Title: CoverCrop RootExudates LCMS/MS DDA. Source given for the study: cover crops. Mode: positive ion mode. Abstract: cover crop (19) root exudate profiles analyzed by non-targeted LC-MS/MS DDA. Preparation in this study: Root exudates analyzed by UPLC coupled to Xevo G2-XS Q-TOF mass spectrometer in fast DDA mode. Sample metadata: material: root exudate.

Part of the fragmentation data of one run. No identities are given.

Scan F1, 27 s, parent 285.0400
81.0334 : 55
94.0307 : 40
94.0569 : 43
97.0314 : 46
98.9747 : 58
124.0398 : 999
148.0599 : 114
152.0323 : 75
181.0496 : 72
183.9909 : 66
209.0589 : 46
239.0690 : 298
257.0736 : 160
257.0882 : 226

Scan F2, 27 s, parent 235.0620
56.0500 : 191
56.0561 : 116
74.0666 : 65
86.0634 : 115
87.0657 : 76
88.0403 : 125
102.0542 : 999
102.0986 : 78
104.1060 : 232
114.0546 : 125
118.0868 : 496
132.0659 : 878
133.0717 : 70
137.1184 : 125

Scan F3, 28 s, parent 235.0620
74.0624 : 175
79.0559 : 174
86.0616 : 288
88.0456 : 207
98.0979 : 801
102.0550 : 691
114.0555 : 369
116.1078 : 216
132.0664 : 999
140.0880 : 172
142.1023 : 431
142.1096 : 193
156.1413 : 269
182.1348 : 261

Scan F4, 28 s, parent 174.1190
56.0490 : 21
59.0502 : 55
70.0663 : 126
77.0388 : 23
79.0546 : 112
81.0704 : 80
82.0654 : 68
96.0821 : 94
98.0971 : 999
99.1025 : 30
108.0808 : 40
114.0957 : 34
116.1071 : 60
156.1398 : 104

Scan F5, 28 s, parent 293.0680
74.0611 : 39
86.0614 : 113
88.0404 : 21
102.0554 : 55
114.0557 : 94
132.0659 : 999
160.0609 : 213

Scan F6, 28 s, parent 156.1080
56.0531 : 152
70.0658 : 172
77.0400 : 230
79.0566 : 133
81.0567 : 162
81.0750 : 240
91.0559 : 140
94.0640 : 140
96.0812 : 999
98.0960 : 402
98.1025 : 230
108.0837 : 278
114.0942 : 285
122.0987 : 198

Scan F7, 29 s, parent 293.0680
74.0607 : 45
86.0613 : 130
88.0415 : 22
102.0559 : 63
104.0697 : 23
114.0544 : 82
114.0620 : 44
132.0658 : 999
133.0656 : 22
160.0595 : 177

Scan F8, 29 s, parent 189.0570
56.0493 : 308
74.0616 : 161
80.0678 : 159
85.0766 : 172
94.0663 : 85
102.0545 : 999
102.0653 : 127
103.0558 : 141
104.0743 : 129
108.0919 : 100
128.1118 : 208
130.0726 : 105
144.0802 : 89
154.1216 : 85

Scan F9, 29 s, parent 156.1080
69.0736 : 209
70.0645 : 178
79.0529 : 247
82.0582 : 191
84.0831 : 199
94.0655 : 212
96.0808 : 999
98.0941 : 283
98.1033 : 362
108.0818 : 426
112.1191 : 286
114.0906 : 436
114.0964 : 221
138.1377 : 247

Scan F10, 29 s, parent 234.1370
70.0658 : 46
81.0709 : 45
96.0811 : 99
98.0971 : 999
101.0605 : 449
114.0885 : 61
114.0964 : 60
116.1070 : 167
138.1273 : 50
142.1040 : 116
146.0966 : 50
156.1328 : 93
156.1407 : 340
174.1493 : 251

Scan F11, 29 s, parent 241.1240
58.0670 : 165
84.0839 : 809
105.0706 : 186
108.0811 : 185
122.0968 : 293
126.0975 : 205
128.1088 : 976
133.0672 : 205
140.1023 : 166
144.1038 : 198
168.1006 : 159
196.0975 : 999
196.1086 : 162
196.1299 : 181

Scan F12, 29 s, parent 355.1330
97.0758 : 29
113.0683 : 34
116.0731 : 45
120.0454 : 180
121.0284 : 64
129.0548 : 185
130.0986 : 999
131.1005 : 55
142.1161 : 32
162.0574 : 57
176.1046 : 127
278.1833 : 42
296.1249 : 43
296.1370 : 36

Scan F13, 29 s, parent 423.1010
127.0422 : 77
129.1018 : 64
142.1042 : 67
159.0799 : 69
193.1744 : 73
216.1392 : 538
226.1470 : 246
229.1262 : 77
241.1201 : 69
244.1546 : 999
253.0805 : 102
262.1452 : 74
262.1647 : 66
406.2106 : 380

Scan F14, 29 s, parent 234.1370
81.0706 : 78
96.0777 : 76
96.0850 : 51
98.0967 : 999
99.1016 : 61
101.0601 : 454
114.0742 : 64
114.0917 : 146
116.1071 : 142
138.1266 : 59
142.1025 : 50
146.1165 : 67
156.1393 : 358
174.1498 : 297

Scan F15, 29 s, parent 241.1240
84.0795 : 441
122.0988 : 207
128.1036 : 244
128.1116 : 223
130.0673 : 211
136.0782 : 255
137.0926 : 281
144.1018 : 268
150.0953 : 225
154.0926 : 277
160.1170 : 211
164.1087 : 255
166.0881 : 311
196.0986 : 999

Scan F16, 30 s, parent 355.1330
107.0488 : 59
115.0463 : 83
120.0419 : 132
120.0557 : 65
121.0314 : 77
129.0555 : 900
130.0972 : 999
145.0522 : 75
162.0550 : 92
176.0985 : 84
176.1045 : 151
254.0905 : 68
296.1161 : 64
296.1308 : 123

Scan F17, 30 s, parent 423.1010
148.0486 : 65
154.0797 : 46
180.0422 : 49
209.0420 : 44
216.1438 : 115
226.1419 : 80
226.1509 : 89
244.1533 : 999
244.1661 : 223
260.1047 : 66
260.1139 : 46
262.1521 : 63
262.1669 : 90
406.2123 : 502

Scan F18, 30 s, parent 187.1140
58.0655 : 999
67.0511 : 68
81.0699 : 318
95.0844 : 72
96.0435 : 89
109.1018 : 439
109.1077 : 152
112.0882 : 121
123.1166 : 253
124.1260 : 375
126.1255 : 292
126.1326 : 241
128.0757 : 81
141.1499 : 304

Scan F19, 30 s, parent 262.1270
96.0448 : 91
97.0307 : 207
102.0566 : 114
112.1139 : 71
115.0395 : 104
127.0377 : 106
130.0506 : 960
130.0855 : 74
144.0653 : 327
162.0826 : 95
174.1488 : 58
226.1430 : 62
244.1553 : 999
245.1597 : 121

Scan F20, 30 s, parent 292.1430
81.0733 : 185
86.0614 : 249
96.0828 : 148
98.0973 : 456
101.0238 : 776
114.0567 : 177
116.1087 : 360
132.0659 : 999
141.0631 : 299
156.1354 : 139
156.1409 : 295
159.0620 : 190
160.0578 : 298
174.1496 : 591

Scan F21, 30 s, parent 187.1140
58.0647 : 999
58.0711 : 225
79.0534 : 149
81.0717 : 507
95.0892 : 103
104.0710 : 100
109.1021 : 467
109.1084 : 118
123.1149 : 241
123.1229 : 163
124.1208 : 274
124.1280 : 326
126.1293 : 657
141.1513 : 215

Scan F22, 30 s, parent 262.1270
96.0452 : 71
97.0291 : 174
97.0344 : 59
98.1020 : 59
102.0555 : 70
115.0428 : 69
127.0399 : 70
130.0510 : 999
130.0856 : 59
144.0658 : 208
162.0764 : 86
174.1494 : 87
244.1551 : 906
245.1573 : 108

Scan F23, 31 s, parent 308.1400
73.0304 : 69
82.0724 : 56
101.0236 : 999
113.0626 : 67
141.0554 : 100
150.1119 : 51
159.0630 : 413
159.0689 : 216
164.1175 : 72
174.1510 : 54
180.0646 : 92
237.1706 : 57
263.1015 : 131
272.1123 : 67

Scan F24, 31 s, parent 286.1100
70.0656 : 509
70.0717 : 66
84.0480 : 75
112.0777 : 999
119.0929 : 51
124.0363 : 57
124.0437 : 105
130.0504 : 93
135.0792 : 58
140.0688 : 219
183.1538 : 56
223.0474 : 51
259.1123 : 56
268.1244 : 75

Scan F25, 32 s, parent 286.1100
70.0644 : 569
70.0711 : 154
112.0741 : 339
112.0790 : 999
119.0531 : 122
124.0415 : 95
129.0712 : 78
130.0566 : 137
140.0694 : 175
140.0770 : 86
150.0953 : 95
165.0260 : 80
193.0491 : 72
222.0801 : 97

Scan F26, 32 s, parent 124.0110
71.0201 : 148
77.0381 : 112
78.0350 : 999
79.0504 : 49
79.0552 : 80
80.0459 : 138
80.0536 : 585
81.0583 : 125
94.0641 : 137
95.0733 : 97
95.0771 : 42
108.0472 : 60
109.0540 : 133
109.0833 : 60

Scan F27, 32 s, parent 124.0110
51.0251 : 69
62.0184 : 65
77.0388 : 124
78.0341 : 999
79.0546 : 132
80.0459 : 263
80.0511 : 763
81.0396 : 67
81.0543 : 231
90.0346 : 59
96.0465 : 104
97.0269 : 72
106.0750 : 57
109.0584 : 213

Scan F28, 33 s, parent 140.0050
53.0365 : 62
66.0313 : 60
67.0544 : 139
76.0206 : 67
77.0382 : 141
80.0536 : 103
80.9748 : 74
81.0392 : 89
94.0301 : 999
95.0142 : 182
95.0309 : 108
95.0402 : 60
122.0171 : 91
122.0259 : 498

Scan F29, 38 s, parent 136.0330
92.0265 : 213
94.0397 : 69
94.0495 : 22
119.0356 : 999
120.0358 : 24

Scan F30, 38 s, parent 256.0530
57.0374 : 66
78.0358 : 89
80.0483 : 133
93.0691 : 75
124.0400 : 999
124.0491 : 317
137.0807 : 93
140.0534 : 82
146.9719 : 80
151.0292 : 73
153.9159 : 133
165.0206 : 71
166.0567 : 64
166.1283 : 62

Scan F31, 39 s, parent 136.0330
92.0228 : 151
94.0374 : 60
109.0516 : 32
119.0359 : 999
120.0406 : 74

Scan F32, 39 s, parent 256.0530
69.0375 : 33
71.0183 : 42
84.0848 : 88
85.0365 : 42
108.0184 : 31
108.0872 : 32
110.0793 : 48
124.0405 : 999
125.0406 : 102
138.0903 : 37
153.9166 : 125
168.0983 : 35
212.0232 : 45
220.0632 : 30

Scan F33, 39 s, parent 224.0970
77.0386 : 460
79.0546 : 58
91.0561 : 999
92.0537 : 142
93.0705 : 907
97.9491 : 59
103.0542 : 114
121.0748 : 63
149.0811 : 88
165.0542 : 118
172.0717 : 55
178.0853 : 83
206.0482 : 53
224.0975 : 118

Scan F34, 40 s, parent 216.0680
60.0566 : 320
70.0634 : 224
102.0659 : 999
102.0739 : 224
113.0597 : 195
114.0704 : 419
114.0784 : 223
115.0857 : 199
116.0706 : 428
156.0785 : 274
158.0833 : 190
158.1036 : 218
174.0843 : 195
174.0939 : 231

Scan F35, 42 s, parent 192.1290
59.0493 : 38
70.0656 : 53
79.0544 : 77
81.0694 : 72
94.0654 : 25
96.0813 : 90
98.0968 : 999
99.1006 : 50
108.0813 : 26
114.0918 : 59
116.1073 : 109
138.1290 : 32
156.1383 : 121
174.1492 : 159

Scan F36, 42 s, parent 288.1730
70.0664 : 244
86.0969 : 205
86.1033 : 104
112.0871 : 153
115.0886 : 168
116.0722 : 321
116.0790 : 205
130.0974 : 312
139.0002 : 137
139.0363 : 124
156.1119 : 219
158.0931 : 268
175.1182 : 999
175.1286 : 554

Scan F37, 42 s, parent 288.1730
70.0632 : 68
70.0698 : 184
86.0977 : 316
112.0835 : 116
115.0860 : 75
116.0643 : 59
116.0737 : 177
130.0953 : 127
130.1038 : 68
156.1144 : 105
157.1215 : 67
158.0867 : 69
158.0958 : 357
175.1197 : 999

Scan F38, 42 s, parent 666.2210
163.0646 : 355
244.0782 : 697
260.0748 : 303
316.1275 : 342
327.0668 : 329
334.0523 : 316
429.1534 : 999
431.1575 : 487
442.9587 : 303
447.1718 : 329
463.1482 : 303
517.1137 : 434
577.0904 : 303
582.1544 : 434

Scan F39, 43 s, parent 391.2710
142.1029 : 48
142.1120 : 22
157.0348 : 34
174.1475 : 209
174.1589 : 79
175.1579 : 87
182.1233 : 34
182.1368 : 154
191.1026 : 21
192.1596 : 699
193.1613 : 48
200.1465 : 999
201.1407 : 42
201.1512 : 50

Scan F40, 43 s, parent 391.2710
122.9754 : 32
156.1424 : 70
174.1480 : 188
181.0938 : 32
182.1322 : 219
182.1441 : 51
183.1407 : 78
192.1609 : 839
193.1712 : 84
200.1470 : 999
201.0123 : 34
201.1502 : 72
238.1028 : 46
286.0461 : 38

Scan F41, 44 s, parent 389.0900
116.1109 : 305
138.0247 : 353
159.0561 : 588
175.1205 : 317
203.0562 : 999
224.0084 : 353
257.1112 : 588
274.1996 : 353
304.8015 : 317
341.0823 : 353
341.1097 : 635
345.1050 : 470
346.1101 : 741
372.0924 : 505

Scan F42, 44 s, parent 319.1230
85.0325 : 77
102.0597 : 62
139.0486 : 256
139.0548 : 275
157.0637 : 103
164.0928 : 95
234.1246 : 78
234.1383 : 61
245.1232 : 92
260.1032 : 999
261.1114 : 280
274.0885 : 146
278.1440 : 62
302.1266 : 118

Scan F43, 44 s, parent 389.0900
86.0962 : 380
128.0764 : 339
183.0406 : 669
203.0584 : 789
209.0990 : 339
227.0741 : 280
233.0815 : 310
279.0055 : 409
286.8075 : 450
306.1935 : 519
341.1158 : 320
371.1049 : 400
372.0966 : 999
389.0862 : 639

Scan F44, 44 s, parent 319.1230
68.0495 : 143
85.0330 : 102
139.0505 : 931
157.0589 : 69
163.0674 : 93
202.1045 : 55
203.0874 : 83
231.0983 : 63
234.1353 : 76
260.0934 : 235
260.1085 : 999
261.1045 : 304
261.1208 : 79
302.1205 : 192

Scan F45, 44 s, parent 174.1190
70.0679 : 206
77.0444 : 108
79.0532 : 155
81.0625 : 126
92.9029 : 129
96.0854 : 114
98.0962 : 999
98.1036 : 402
99.1003 : 110
108.0785 : 166
116.1093 : 118
122.0951 : 108
130.1115 : 143
156.1372 : 134

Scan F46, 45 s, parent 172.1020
70.0650 : 999
79.0547 : 228
82.0662 : 856
84.0455 : 500
94.0673 : 409
96.0824 : 825
96.0881 : 367
97.0918 : 154
112.0722 : 162
113.0854 : 351
113.0924 : 181
114.0891 : 260
121.0881 : 348
136.1125 : 205

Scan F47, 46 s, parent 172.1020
70.0658 : 999
80.0463 : 184
82.0626 : 154
82.0679 : 177
84.0471 : 313
94.0654 : 242
96.0819 : 795
97.0884 : 301
112.0772 : 173
112.0888 : 138
113.0833 : 453
114.0910 : 410
121.0882 : 172
154.1261 : 231

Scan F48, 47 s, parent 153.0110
81.0045 : 101
81.0085 : 188
82.0381 : 154
82.0437 : 159
92.0481 : 137
108.0483 : 118
110.0361 : 999
111.0195 : 85
111.0403 : 84
111.0585 : 91
136.0102 : 436
136.0199 : 539
136.0280 : 135
136.0428 : 127

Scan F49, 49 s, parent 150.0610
80.0493 : 51
92.0466 : 29
106.0634 : 207
106.0714 : 120
107.0739 : 999
108.0643 : 43
108.0783 : 52
109.0550 : 23
109.0868 : 24
117.0575 : 35
122.0973 : 28
132.0858 : 29

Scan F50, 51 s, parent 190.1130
82.0701 : 355
84.0462 : 268
94.0672 : 527
96.0812 : 720
112.0764 : 201
112.0814 : 203
113.0837 : 332
114.0918 : 919
128.1062 : 730
128.1124 : 180
136.1095 : 376
136.1227 : 202
154.1206 : 468
172.1344 : 999

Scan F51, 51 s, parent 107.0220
50.0132 : 45
54.0480 : 148
65.0396 : 119
77.0386 : 999
78.0423 : 130
92.0480 : 47
93.0592 : 45

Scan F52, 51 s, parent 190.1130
82.0646 : 175
82.0732 : 233
84.0453 : 319
94.0647 : 233
96.0807 : 521
113.0859 : 466
114.0918 : 999
114.0993 : 226
121.0870 : 340
128.1078 : 485
136.1142 : 340
154.1252 : 461
172.1331 : 593
173.1402 : 191

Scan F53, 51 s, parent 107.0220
53.0400 : 34
67.0349 : 36
68.0494 : 36
77.0418 : 999
78.0296 : 31
78.0444 : 48
79.0500 : 56
79.0564 : 37
80.0513 : 34
91.0557 : 34
92.0436 : 72
92.0521 : 41

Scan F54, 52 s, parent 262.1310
81.0742 : 90
85.0286 : 293
96.0420 : 67
96.0540 : 76
97.0289 : 131
107.0831 : 151
128.0858 : 74
130.0504 : 999
144.0658 : 84
144.0728 : 99
156.1387 : 69
244.1527 : 469
244.1646 : 173
245.1648 : 114

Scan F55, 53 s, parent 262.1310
84.0456 : 85
85.0321 : 104
97.0296 : 324
102.0532 : 222
130.0505 : 999
130.0610 : 274
130.0871 : 108
130.0941 : 123
144.0646 : 229
144.0978 : 108
162.0803 : 82
226.1505 : 129
244.1578 : 736
245.1593 : 115

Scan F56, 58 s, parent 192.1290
68.0517 : 104
70.0658 : 168
79.0562 : 113
98.0969 : 999
112.1124 : 82
114.0986 : 144
116.1073 : 266
119.0868 : 95
121.0897 : 84
130.1228 : 132
135.0523 : 98
146.1002 : 84
156.1383 : 89
164.0795 : 97

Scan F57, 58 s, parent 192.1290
56.0548 : 71
81.0668 : 78
83.0775 : 173
96.0817 : 494
96.0911 : 242
98.0967 : 999
107.0477 : 159
122.0619 : 73
134.0550 : 98
134.1219 : 73
135.0470 : 118
146.0950 : 166
156.1409 : 247
174.1494 : 268

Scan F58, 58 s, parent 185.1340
58.0693 : 119
81.0688 : 679
81.0755 : 201
83.0552 : 182
84.0001 : 134
84.0794 : 195
84.9584 : 133
84.9624 : 215
94.0627 : 247
112.0716 : 189
112.0779 : 528
123.1187 : 999
126.9517 : 96
127.0084 : 123

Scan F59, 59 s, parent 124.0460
67.0410 : 78
77.0390 : 120
79.0570 : 159
80.0509 : 999
80.0572 : 143
80.1000 : 67
81.0510 : 117
81.0595 : 145
82.0685 : 87
94.0649 : 285
94.0786 : 159
96.0791 : 123
107.0636 : 140
108.0462 : 176

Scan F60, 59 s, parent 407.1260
111.0399 : 266
185.0160 : 266
199.0143 : 266
201.0672 : 381
244.1327 : 390
245.1545 : 361
261.9681 : 247
266.9709 : 361
289.0415 : 305
344.0317 : 285
345.0578 : 400
366.1337 : 276
371.0589 : 333
407.1273 : 999
